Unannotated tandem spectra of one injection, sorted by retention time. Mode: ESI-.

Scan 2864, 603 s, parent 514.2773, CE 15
72.9008(1)
114.0372(1)
179.8971(1)
203.2362(1)
207.7679(1)
209.0397(1)
226.9043(1)
247.0407(1)
250.0577(1)
292.9629(1)
342.1369(1)
378.2373(1)
380.2186(1)
387.4375(1)
394.9759(1)
407.4347(1)
425.2216(1)
438.4642(1)
475.9905(1)
489.2393(1)
501.6794(1)
503.0580(2)
504.8289(1)
506.1727(1)
508.3195(1)
514.2766(100)

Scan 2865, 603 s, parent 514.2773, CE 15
124.0111(1)
376.3151(1)
388.2863(1)
399.9033(1)
406.8653(1)
479.7942(1)
484.3666(1)
499.2007(1)
514.2762(100)

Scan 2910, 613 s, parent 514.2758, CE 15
76.0474(2)
105.0128(1)
116.9621(1)
124.0095(1)
180.1449(1)
209.7934(1)
214.2142(1)
218.8781(1)
229.0399(1)
248.7966(1)
270.2831(1)
303.1358(1)
309.0140(1)
310.7018(1)
313.0912(1)
314.8130(1)
333.9006(1)
353.2401(1)
361.6965(1)
369.3796(1)
443.0532(1)
447.7337(1)
449.9045(1)
454.2730(1)
472.4373(1)
492.7716(1)
495.7841(1)
504.7019(1)
514.2763(100)

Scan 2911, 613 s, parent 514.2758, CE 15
106.9826(1)
124.0092(1)
307.7839(1)
372.6973(1)
374.8356(1)
430.6751(1)
460.9043(1)
477.0001(1)
506.6657(1)
514.2762(100)

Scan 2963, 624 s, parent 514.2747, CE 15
66.0439(1)
69.0477(1)
94.9792(2)
98.9045(1)
127.8287(1)
132.9384(1)
137.8938(2)
151.1819(1)
163.0016(3)
185.9646(1)
224.8132(1)
226.1949(1)
270.0293(1)
275.0236(3)
294.0480(1)
297.0509(1)
320.2254(2)
321.7273(2)
322.8833(1)
340.2255(1)
344.7408(1)
386.8274(4)
399.3730(2)
412.1928(2)
417.2620(1)
421.7516(1)
422.9917(1)
440.4106(2)
440.8696(1)
444.3603(1)
456.7405(2)
463.9940(1)
466.2017(1)
480.8769(2)
487.8376(1)
514.2758(100)

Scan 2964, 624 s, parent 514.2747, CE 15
185.0268(1)
233.8082(1)
409.3138(2)
419.3763(1)
424.7263(1)
426.7996(1)
443.9455(1)
446.0394(1)
469.0826(2)
514.2753(100)

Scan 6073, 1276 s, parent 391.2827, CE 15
71.9861(8)
80.9991(5)
81.1121(7)
90.0093(8)
119.8906(18)
133.1632(22)
147.8989(5)
218.9427(5)
284.0493(10)
293.2040(5)
297.2947(10)
298.3237(8)
301.2285(9)
310.9232(5)
311.1617(5)
315.0790(7)
322.9758(6)
345.1275(5)
355.7934(17)
356.2416(5)
388.2005(8)
391.2812(100)

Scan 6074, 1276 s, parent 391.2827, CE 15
61.6984(4)
84.4410(4)
123.6549(6)
314.1781(9)
391.2833(100)

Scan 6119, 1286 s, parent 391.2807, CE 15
52.0070(6)
60.0710(4)
60.0757(8)
108.1473(4)
115.1289(6)
116.9551(3)
121.0126(12)
133.9747(3)
147.8141(4)
148.1937(5)
179.1851(3)
179.1983(6)
203.2411(8)
211.1102(7)
212.7895(3)
220.0519(5)
231.8843(12)
236.2834(5)
248.2069(5)
263.9756(7)
264.7197(4)
264.8074(8)
286.2732(8)
291.9290(8)
316.7366(4)
346.1473(5)
347.8458(3)
355.4317(7)
368.4219(3)
374.7685(5)
382.1880(4)
386.0355(5)
391.2803(100)

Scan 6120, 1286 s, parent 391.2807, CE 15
194.2332(4)
322.3067(3)
335.9317(3)
373.2738(5)
374.2749(4)
391.2815(100)

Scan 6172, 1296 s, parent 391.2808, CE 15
76.8902(17)
119.0777(14)
123.8350(21)
150.9058(9)
165.8033(24)
180.2004(13)
217.7500(9)
243.9210(9)
253.1576(7)
264.9248(8)
294.9082(8)
309.0106(17)
311.8741(37)
312.7332(10)
321.0386(11)
346.7910(19)
354.9580(21)
362.7426(13)
363.1501(7)
382.9879(9)
391.2829(100)

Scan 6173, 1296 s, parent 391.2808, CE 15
100.9539(16)
215.2282(6)
313.1543(4)
332.7404(4)
391.2797(100)

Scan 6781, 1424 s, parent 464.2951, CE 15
83.9429(4)
92.9765(5)
109.1152(3)
142.0233(7)
158.9624(3)
164.0495(3)
164.0946(4)
214.1641(5)
242.7548(3)
244.8123(5)
244.8773(3)
244.9799(3)
286.1848(3)
297.8389(3)
327.3768(4)
332.2265(3)
333.8617(5)
334.8294(7)
342.9164(4)
343.8259(3)
344.1023(3)
378.3315(7)
387.9763(3)
391.0136(4)
393.4252(3)
396.1790(4)
400.7991(4)
401.7676(6)
401.9288(4)
407.1565(5)
408.1836(10)
411.2096(5)
437.5372(5)
449.7454(7)
453.6688(4)
464.2959(100)

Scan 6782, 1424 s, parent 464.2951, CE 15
154.1249(3)
221.7855(3)
354.2398(2)
354.2500(2)
356.2945(4)
370.0121(2)
371.9838(6)
379.2005(2)
400.2807(2)
401.2947(2)
402.2965(5)
409.3893(2)
464.2942(100)

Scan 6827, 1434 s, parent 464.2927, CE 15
115.1013(1)
125.9822(1)
137.8549(1)
142.1097(1)
169.8472(1)
172.0596(1)
201.8233(1)
205.1572(1)
226.9311(2)
232.8194(2)
233.1892(1)
242.8449(1)
271.9662(2)
274.8859(1)
291.1111(1)
292.1418(1)
300.8033(1)
302.2076(1)
319.2701(1)
330.0193(1)
334.6562(1)
335.8342(1)
338.1699(2)
356.6541(1)
356.9136(2)
383.0404(1)
400.2745(2)
400.4470(2)
402.2906(2)
403.2933(2)
414.0064(1)
426.0923(2)
427.4197(1)
451.6649(1)
462.5505(1)
464.2945(100)

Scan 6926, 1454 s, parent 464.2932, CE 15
74.0277(3)
74.0950(1)
184.1519(1)
288.2018(1)
308.2228(1)
382.2701(2)
400.2803(1)
402.2935(3)
404.2996(1)
445.0674(1)
464.2928(100)

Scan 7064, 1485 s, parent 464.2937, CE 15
74.0293(3)
120.9914(1)
150.1038(1)
154.1976(1)
181.8969(1)
202.9482(1)
214.0390(1)
223.7849(1)
232.1690(2)
249.1742(1)
264.7362(2)
309.2384(1)
314.8911(1)
330.1158(1)
337.8292(1)
341.2448(1)
355.2581(1)
360.2121(2)
362.8434(1)
367.3073(1)
369.4149(1)
382.2689(1)
382.3861(1)
383.2783(1)
385.0557(1)
400.2779(3)
402.2889(2)
402.2992(2)
403.2978(1)
404.1367(2)
405.3377(1)
408.2699(1)
421.0592(1)
427.3808(1)
441.0608(1)
464.2936(100)

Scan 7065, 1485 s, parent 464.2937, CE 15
74.0267(2)
226.1104(1)
227.1460(1)
243.0222(1)
251.1772(1)
262.1812(1)
282.8971(1)
315.0901(2)
327.2296(1)
328.2229(1)
330.2381(1)
366.9970(1)
369.2427(1)
382.2604(1)
382.2689(1)
392.2420(1)
401.2835(1)
402.2865(1)
403.2977(1)
407.2676(1)
414.2148(1)
420.3094(1)
464.2932(100)

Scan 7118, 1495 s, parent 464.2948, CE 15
74.0277(4)
166.1218(2)
167.7993(2)
207.1745(2)
246.7856(2)
262.0927(4)
262.2222(2)
289.2164(3)
305.2254(2)
372.2607(2)
373.0880(2)
376.6772(4)
382.2655(3)
383.2741(2)
389.2852(3)
400.2705(7)
402.2871(1)
402.2993(4)
407.0393(1)
407.2690(9)
407.2789(2)
408.2786(4)
436.1982(2)
446.2854(2)
447.2945(2)
464.2953(100)

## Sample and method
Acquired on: Waters SYNAPT G2-S
